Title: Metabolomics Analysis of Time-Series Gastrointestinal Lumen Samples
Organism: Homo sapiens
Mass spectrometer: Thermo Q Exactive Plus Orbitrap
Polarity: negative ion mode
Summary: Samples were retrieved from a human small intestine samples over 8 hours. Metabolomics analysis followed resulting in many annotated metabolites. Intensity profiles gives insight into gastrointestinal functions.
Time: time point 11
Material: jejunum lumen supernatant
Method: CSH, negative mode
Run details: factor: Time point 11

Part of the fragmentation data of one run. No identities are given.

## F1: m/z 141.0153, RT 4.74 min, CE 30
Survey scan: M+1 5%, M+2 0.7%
BEGIN PEAKS
70.6207 <951>
121.3592 <933>
131.9994 <894>
139.0894 <1000>
END PEAKS

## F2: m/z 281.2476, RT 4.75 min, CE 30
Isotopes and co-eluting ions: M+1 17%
BEGIN PEAKS
198.3269 <35>
281.2476 <1000>
END PEAKS

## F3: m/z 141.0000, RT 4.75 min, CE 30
BEGIN PEAKS
78.8703 <796>
84.9295 <1000>
END PEAKS

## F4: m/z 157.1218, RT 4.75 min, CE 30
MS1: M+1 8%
BEGIN PEAKS
75.0072 <43>
75.9657 <22>
93.0522 <49>
96.9746 <36>
98.9376 <118>
113.9246 <475>
151.1258 <23>
157.1218 <1000>
END PEAKS

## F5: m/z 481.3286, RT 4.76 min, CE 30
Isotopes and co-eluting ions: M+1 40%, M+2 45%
BEGIN PEAKS
79.0459 <827>
107.0761 <793>
334.0546 <930>
372.8651 <1000>
END PEAKS

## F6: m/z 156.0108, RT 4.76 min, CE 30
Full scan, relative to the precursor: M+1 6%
BEGIN PEAKS
78.9717 <14>
79.9797 <33>
92.0490 <439>
156.0108 <1000>
END PEAKS

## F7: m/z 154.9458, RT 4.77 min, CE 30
BEGIN PEAKS
72.9915 <20>
85.0686 <9>
154.9457 <1000>
END PEAKS

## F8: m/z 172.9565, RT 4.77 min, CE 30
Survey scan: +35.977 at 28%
BEGIN PEAKS
154.9457 <1000>
172.9563 <199>
END PEAKS

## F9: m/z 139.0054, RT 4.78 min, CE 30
BEGIN PEAKS
89.9995 <41>
96.9585 <1000>
133.5596 <51>
139.0058 <307>
END PEAKS

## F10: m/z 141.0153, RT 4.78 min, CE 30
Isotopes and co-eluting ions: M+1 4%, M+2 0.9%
BEGIN PEAKS
86.5027 <863>
87.0236 <874>
106.7783 <1000>
END PEAKS

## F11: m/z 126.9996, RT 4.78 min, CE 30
BEGIN PEAKS
74.6957 <1000>
END PEAKS

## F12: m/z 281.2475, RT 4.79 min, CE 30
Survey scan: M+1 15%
BEGIN PEAKS
281.2473 <1000>
END PEAKS

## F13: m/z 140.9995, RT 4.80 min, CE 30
BEGIN PEAKS
97.7844 <1000>
END PEAKS

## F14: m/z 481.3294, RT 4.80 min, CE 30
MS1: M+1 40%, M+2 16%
BEGIN PEAKS
90.1153 <827>
147.0717 <832>
170.2198 <1000>
267.7225 <978>
END PEAKS

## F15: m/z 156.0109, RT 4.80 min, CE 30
BEGIN PEAKS
79.9796 <40>
92.0489 <425>
156.0109 <1000>
END PEAKS

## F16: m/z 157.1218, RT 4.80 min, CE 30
BEGIN PEAKS
75.0070 <61>
85.8723 <22>
93.0517 <27>
98.9375 <149>
113.0958 <26>
113.9246 <679>
157.1219 <1000>
END PEAKS

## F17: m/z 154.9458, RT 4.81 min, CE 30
BEGIN PEAKS
72.9914 <34>
86.8696 <10>
104.8611 <8>
154.9458 <1000>
END PEAKS

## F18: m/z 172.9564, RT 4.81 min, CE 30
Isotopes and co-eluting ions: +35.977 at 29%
BEGIN PEAKS
154.9458 <1000>
172.9564 <213>
END PEAKS

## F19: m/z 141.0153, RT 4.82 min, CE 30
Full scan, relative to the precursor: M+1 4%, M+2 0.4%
BEGIN PEAKS
78.5603 <833>
119.1048 <1000>
END PEAKS

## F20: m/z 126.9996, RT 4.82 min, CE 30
BEGIN PEAKS
72.1409 <826>
73.9148 <1000>
END PEAKS

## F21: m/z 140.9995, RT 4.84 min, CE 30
BEGIN PEAKS
70.6383 <920>
86.3484 <749>
89.6297 <979>
92.5364 <798>
97.6793 <886>
100.4451 <967>
134.7199 <1000>
135.6710 <896>
END PEAKS

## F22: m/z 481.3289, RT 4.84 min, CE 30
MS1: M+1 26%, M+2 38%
BEGIN PEAKS
105.4563 <942>
115.2112 <925>
149.2702 <978>
155.8244 <898>
391.2269 <1000>
END PEAKS

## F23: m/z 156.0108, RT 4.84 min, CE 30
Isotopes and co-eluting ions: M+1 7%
BEGIN PEAKS
78.9717 <35>
79.9794 <44>
92.0489 <443>
156.0109 <1000>
END PEAKS

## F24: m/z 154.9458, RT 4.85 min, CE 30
BEGIN PEAKS
72.9914 <18>
98.4440 <11>
154.9457 <1000>
END PEAKS

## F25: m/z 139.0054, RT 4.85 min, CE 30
BEGIN PEAKS
96.9584 <1000>
139.0055 <332>
END PEAKS

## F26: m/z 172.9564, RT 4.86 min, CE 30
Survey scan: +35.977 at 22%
BEGIN PEAKS
154.9457 <1000>
172.9563 <200>
END PEAKS

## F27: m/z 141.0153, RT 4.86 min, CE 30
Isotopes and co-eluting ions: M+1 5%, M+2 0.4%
BEGIN PEAKS
73.4217 <834>
93.8156 <1000>
110.8516 <887>
138.2551 <919>
END PEAKS

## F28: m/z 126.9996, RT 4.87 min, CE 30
BEGIN PEAKS
75.9998 <930>
76.6094 <1000>
124.5919 <993>
END PEAKS

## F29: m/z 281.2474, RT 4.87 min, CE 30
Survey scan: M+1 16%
BEGIN PEAKS
191.0555 <9>
281.2474 <1000>
END PEAKS

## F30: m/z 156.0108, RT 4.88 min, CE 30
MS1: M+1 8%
BEGIN PEAKS
78.9717 <18>
79.9795 <13>
92.0490 <419>
156.0109 <1000>
END PEAKS

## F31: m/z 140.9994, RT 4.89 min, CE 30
BEGIN PEAKS
97.2664 <937>
98.9545 <1000>
103.5946 <962>
105.9280 <828>
138.0008 <990>
END PEAKS

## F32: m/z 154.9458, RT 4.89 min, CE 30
BEGIN PEAKS
76.9691 <7>
154.9457 <1000>
END PEAKS

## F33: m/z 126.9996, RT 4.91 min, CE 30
BEGIN PEAKS
72.7707 <897>
78.6067 <1000>
81.2967 <932>
88.4255 <950>
END PEAKS

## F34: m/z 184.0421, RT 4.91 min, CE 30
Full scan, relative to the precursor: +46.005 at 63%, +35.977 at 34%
BEGIN PEAKS
76.9684 <50>
94.9791 <21>
166.0323 <85>
182.0254 <19>
184.0421 <1000>
END PEAKS

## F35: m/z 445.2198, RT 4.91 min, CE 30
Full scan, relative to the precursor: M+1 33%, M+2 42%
BEGIN PEAKS
74.0790 <58>
77.0213 <52>
191.0554 <203>
203.0936 <62>
295.2470 <111>
313.2550 <692>
331.2668 <1000>
415.3035 <222>
END PEAKS

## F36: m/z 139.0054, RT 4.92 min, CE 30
BEGIN PEAKS
76.1267 <35>
81.2786 <31>
96.9585 <1000>
139.0050 <331>
END PEAKS

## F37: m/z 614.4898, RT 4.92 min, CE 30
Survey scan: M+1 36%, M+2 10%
BEGIN PEAKS
139.0997 <211>
203.0742 <330>
467.7192 <225>
482.3012 <1000>
604.5590 <241>
END PEAKS

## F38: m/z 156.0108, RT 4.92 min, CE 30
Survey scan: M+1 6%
BEGIN PEAKS
78.9717 <13>
79.9795 <35>
92.0489 <438>
156.0109 <1000>
END PEAKS

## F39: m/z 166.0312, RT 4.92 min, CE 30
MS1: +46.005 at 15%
BEGIN PEAKS
107.9223 <985>
148.0205 <991>
163.0123 <1000>
END PEAKS

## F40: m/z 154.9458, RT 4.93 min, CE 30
BEGIN PEAKS
72.9915 <22>
73.8974 <9>
97.8238 <11>
154.9458 <1000>
END PEAKS

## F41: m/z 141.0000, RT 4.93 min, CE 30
BEGIN PEAKS
92.7398 <1000>
END PEAKS

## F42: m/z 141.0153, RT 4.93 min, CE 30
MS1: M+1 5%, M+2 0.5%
BEGIN PEAKS
78.7230 <698>
98.9545 <1000>
114.2921 <759>
141.0193 <936>
END PEAKS

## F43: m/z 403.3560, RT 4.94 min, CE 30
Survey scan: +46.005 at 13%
BEGIN PEAKS
76.8977 <20>
169.1353 <23>
189.9983 <20>
203.0845 <28>
331.2628 <28>
403.3580 <1000>
END PEAKS

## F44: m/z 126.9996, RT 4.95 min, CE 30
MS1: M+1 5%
BEGIN PEAKS
80.2973 <1000>
104.4856 <934>
117.8644 <911>
125.3657 <890>
END PEAKS

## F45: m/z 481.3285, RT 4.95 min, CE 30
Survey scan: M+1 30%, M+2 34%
BEGIN PEAKS
89.3675 <845>
132.6200 <871>
198.7200 <1000>
236.2382 <957>
354.2527 <948>
391.2302 <928>
END PEAKS

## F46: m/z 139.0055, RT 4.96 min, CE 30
BEGIN PEAKS
96.9585 <1000>
139.0051 <311>
END PEAKS

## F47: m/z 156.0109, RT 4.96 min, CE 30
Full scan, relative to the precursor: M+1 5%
BEGIN PEAKS
78.9720 <16>
79.9795 <18>
92.0490 <448>
156.0109 <1000>
END PEAKS

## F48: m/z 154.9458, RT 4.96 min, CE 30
BEGIN PEAKS
72.9913 <19>
94.8679 <10>
122.8702 <9>
154.9458 <1000>
END PEAKS

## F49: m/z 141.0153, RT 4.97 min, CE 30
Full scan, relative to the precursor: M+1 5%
BEGIN PEAKS
93.5169 <926>
95.7117 <841>
131.5524 <864>
141.0177 <1000>
END PEAKS

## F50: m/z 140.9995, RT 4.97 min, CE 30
BEGIN PEAKS
71.0952 <755>
71.4435 <777>
74.0962 <750>
98.9541 <1000>
END PEAKS

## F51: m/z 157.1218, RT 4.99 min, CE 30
BEGIN PEAKS
75.0073 <42>
93.0525 <59>
96.9744 <28>
98.9376 <116>
113.9246 <565>
157.1218 <1000>
END PEAKS

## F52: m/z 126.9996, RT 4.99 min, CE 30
BEGIN PEAKS
93.1598 <792>
118.3045 <1000>
END PEAKS

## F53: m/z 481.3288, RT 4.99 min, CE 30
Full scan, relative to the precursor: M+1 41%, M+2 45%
BEGIN PEAKS
203.0865 <915>
283.8259 <1000>
351.0284 <875>
454.8368 <999>
464.7657 <923>
END PEAKS

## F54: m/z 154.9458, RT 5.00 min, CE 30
BEGIN PEAKS
72.9914 <39>
81.6820 <10>
154.9458 <1000>
END PEAKS

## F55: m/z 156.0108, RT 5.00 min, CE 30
BEGIN PEAKS
78.9717 <17>
79.9794 <40>
92.0490 <500>
156.0109 <1000>
END PEAKS

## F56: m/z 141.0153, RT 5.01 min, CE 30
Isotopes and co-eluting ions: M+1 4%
BEGIN PEAKS
75.0659 <790>
108.4141 <928>
114.3611 <1000>
END PEAKS

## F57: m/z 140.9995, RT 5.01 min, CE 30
BEGIN PEAKS
105.4498 <942>
110.3145 <996>
118.2782 <1000>
END PEAKS

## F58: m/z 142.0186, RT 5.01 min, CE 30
BEGIN PEAKS
85.3688 <877>
108.3920 <871>
111.8295 <969>
112.4754 <995>
120.1456 <1000>
END PEAKS

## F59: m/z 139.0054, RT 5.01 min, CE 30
BEGIN PEAKS
96.9584 <1000>
98.9546 <80>
139.0058 <296>
END PEAKS

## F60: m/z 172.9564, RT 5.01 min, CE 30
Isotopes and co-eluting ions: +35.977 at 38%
BEGIN PEAKS
154.9457 <1000>
172.9563 <209>
END PEAKS

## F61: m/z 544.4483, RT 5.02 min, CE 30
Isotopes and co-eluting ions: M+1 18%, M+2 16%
BEGIN PEAKS
117.9538 <948>
117.9639 <911>
356.9199 <972>
373.9906 <1000>
408.4044 <956>
END PEAKS

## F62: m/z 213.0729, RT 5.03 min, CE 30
BEGIN PEAKS
92.0488 <16>
93.0523 <19>
136.0426 <15>
137.0466 <9>
141.0000 <14>
142.0033 <24>
147.0994 <53>
148.1117 <7>
149.1151 <92>
156.0114 <8>
157.0146 <14>
213.0768 <1000>
END PEAKS

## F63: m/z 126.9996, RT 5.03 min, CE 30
BEGIN PEAKS
87.9622 <972>
123.2179 <1000>
END PEAKS

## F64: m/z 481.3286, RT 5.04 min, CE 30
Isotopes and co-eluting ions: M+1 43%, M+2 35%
BEGIN PEAKS
79.1824 <736>
82.2415 <768>
85.8197 <912>
125.3592 <968>
126.3637 <823>
126.9004 <816>
133.2425 <757>
202.8835 <1000>
204.3700 <884>
370.8014 <822>
END PEAKS

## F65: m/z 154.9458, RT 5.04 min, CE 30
BEGIN PEAKS
72.9915 <37>
131.1210 <8>
154.9458 <1000>
END PEAKS

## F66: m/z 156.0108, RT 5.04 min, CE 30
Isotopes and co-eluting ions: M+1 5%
BEGIN PEAKS
78.9716 <18>
79.9794 <43>
92.0489 <457>
156.0109 <1000>
END PEAKS

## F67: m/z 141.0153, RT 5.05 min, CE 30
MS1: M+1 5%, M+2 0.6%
BEGIN PEAKS
91.7143 <891>
116.7510 <1000>
END PEAKS

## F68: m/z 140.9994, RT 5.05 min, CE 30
BEGIN PEAKS
82.3516 <1000>
END PEAKS

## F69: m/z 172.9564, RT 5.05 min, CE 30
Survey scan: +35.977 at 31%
BEGIN PEAKS
154.9458 <1000>
172.9564 <197>
END PEAKS

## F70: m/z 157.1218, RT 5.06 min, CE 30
BEGIN PEAKS
75.0071 <42>
88.8993 <20>
93.0521 <56>
96.9747 <38>
98.9373 <123>
113.9246 <558>
157.1218 <1000>
END PEAKS

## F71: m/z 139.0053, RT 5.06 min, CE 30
BEGIN PEAKS
96.9585 <1000>
129.6609 <31>
139.0051 <290>
END PEAKS

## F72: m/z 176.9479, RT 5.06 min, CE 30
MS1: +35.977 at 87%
BEGIN PEAKS
94.9792 <68>
156.9416 <1000>
158.9360 <106>
176.9482 <192>
END PEAKS

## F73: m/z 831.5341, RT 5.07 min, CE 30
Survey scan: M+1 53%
BEGIN PEAKS
152.9939 <73>
269.2476 <1000>
749.5322 <438>
END PEAKS

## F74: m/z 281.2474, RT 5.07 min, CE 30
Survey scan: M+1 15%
BEGIN PEAKS
202.2683 <11>
281.2475 <1000>
END PEAKS

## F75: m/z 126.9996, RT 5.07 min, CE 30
BEGIN PEAKS
72.1607 <794>
74.9204 <1000>
83.0305 <877>
END PEAKS

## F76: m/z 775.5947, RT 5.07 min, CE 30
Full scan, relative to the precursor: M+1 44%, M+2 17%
BEGIN PEAKS
77.9498 <37>
78.9574 <542>
168.0415 <574>
701.5585 <1000>
END PEAKS

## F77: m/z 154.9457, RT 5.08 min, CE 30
BEGIN PEAKS
154.9457 <1000>
END PEAKS

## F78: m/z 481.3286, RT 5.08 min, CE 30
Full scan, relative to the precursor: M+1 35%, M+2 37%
BEGIN PEAKS
84.0272 <229>
351.1915 <245>
391.2322 <1000>
391.7609 <244>
END PEAKS

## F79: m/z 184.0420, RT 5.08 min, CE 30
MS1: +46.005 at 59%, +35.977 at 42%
BEGIN PEAKS
76.9684 <34>
94.9785 <21>
166.0311 <97>
184.0420 <1000>
END PEAKS

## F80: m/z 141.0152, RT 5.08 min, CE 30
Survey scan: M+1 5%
BEGIN PEAKS
72.9390 <807>
73.1041 <935>
77.9475 <927>
81.0918 <729>
100.9109 <871>
102.0138 <915>
108.0543 <1000>
109.1078 <896>
115.8587 <838>
119.0070 <982>
121.8647 <971>
133.9930 <951>
END PEAKS

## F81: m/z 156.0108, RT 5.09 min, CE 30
BEGIN PEAKS
79.9792 <38>
92.0489 <475>
156.0108 <1000>
END PEAKS

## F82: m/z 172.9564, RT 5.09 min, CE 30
BEGIN PEAKS
154.9458 <1000>
172.9564 <193>
END PEAKS

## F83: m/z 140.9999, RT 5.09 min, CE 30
BEGIN PEAKS
99.8199 <1000>
END PEAKS

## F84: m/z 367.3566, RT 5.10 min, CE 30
BEGIN PEAKS
367.2462 <6>
367.3566 <1000>
END PEAKS

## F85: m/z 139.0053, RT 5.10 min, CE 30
BEGIN PEAKS
89.0982 <40>
96.9583 <1000>
117.5202 <42>
139.0058 <288>
END PEAKS

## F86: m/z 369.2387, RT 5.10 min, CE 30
BEGIN PEAKS
143.3724 <588>
201.2415 <1000>
231.5618 <731>
END PEAKS

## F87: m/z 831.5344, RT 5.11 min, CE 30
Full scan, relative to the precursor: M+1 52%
BEGIN PEAKS
152.9942 <76>
269.2473 <1000>
749.5310 <473>
END PEAKS

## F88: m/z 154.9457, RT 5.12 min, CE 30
BEGIN PEAKS
71.4998 <15>
114.7398 <18>
154.9458 <1000>
END PEAKS

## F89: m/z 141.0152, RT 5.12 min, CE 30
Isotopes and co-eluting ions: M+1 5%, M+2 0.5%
BEGIN PEAKS
91.7871 <1000>
115.5193 <897>
END PEAKS

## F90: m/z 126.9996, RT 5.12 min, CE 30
BEGIN PEAKS
76.8874 <851>
83.1853 <1000>
END PEAKS

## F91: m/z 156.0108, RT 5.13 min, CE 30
BEGIN PEAKS
79.9797 <31>
92.0490 <460>
156.0109 <1000>
END PEAKS
